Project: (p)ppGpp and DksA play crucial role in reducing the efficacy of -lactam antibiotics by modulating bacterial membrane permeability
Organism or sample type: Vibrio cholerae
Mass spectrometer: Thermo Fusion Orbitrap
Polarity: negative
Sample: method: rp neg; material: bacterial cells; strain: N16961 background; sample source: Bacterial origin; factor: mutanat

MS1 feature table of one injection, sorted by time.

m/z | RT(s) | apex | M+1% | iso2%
305.8609 | 3 | 3.2e4 | - | -
292.8691 | 3 | 3.1e4 | - | -
205.9233 | 3 | 2.9e4 | - | -
240.9109 | 3 | 2.5e4 | - | -
105.9357 | 3 | 2.3e4 | - | -
376.8125 | 3 | 1.8e4 | - | -
388.8416 | 3 | 1.4e4 | - | -
168.8870 | 7 | 2.3e4 | - | -
488.8078 | 7 | 5.5e3 | - | -
471.8371 | 8 | 4.8e3 | - | -
492.8203 | 8 | 4.1e3 | - | -
90.7729 | 8 | 4.1e3 | - | -
294.8802 | 8 | 4.0e3 | - | -
130.9923 | 8 | 2.8e3 | - | -
179.0349 | 8 | 2.7e3 | - | -
456.8616 | 10 | 4.5e3 | - | -
91.2346 | 10 | 4.1e3 | - | -
166.9243 | 10 | 3.3e3 | - | -
557.8114 | 12 | 6.3e3 | - | -
608.8090 | 12 | 6.1e3 | - | -
384.8625 | 12 | 4.6e3 | - | -
264.8819 | 12 | 3.2e3 | - | -
410.8650 | 12 | 3.1e3 | - | -
174.8648 | 14 | 4.5e3 | - | -
90.9527 | 14 | 2.8e3 | - | -
141.0555 | 16 | 3.9e3 | - | -
337.9166 | 16 | 3.7e3 | - | -
111.0086 | 16 | 3.2e3 | - | -
519.7794 | 16 | 2.9e3 | - | -
149.9367 | 17 | 4.5e3 | - | -
90.9955 | 19 | 1.1e4 | - | -
230.7664 | 19 | 7.1e3 | - | -
182.9001 | 19 | 6.4e3 | - | -
542.8221 | 19 | 4.5e3 | - | -
324.9429 | 19 | 4.5e3 | - | -
76.0119 | 21 | 5.5e3 | - | -
234.7615 | 21 | 5.4e3 | - | -
385.8336 | 21 | 5.2e3 | - | -
257.9549 | 21 | 4.6e3 | - | -
184.9153 | 21 | 4.6e3 | - | -
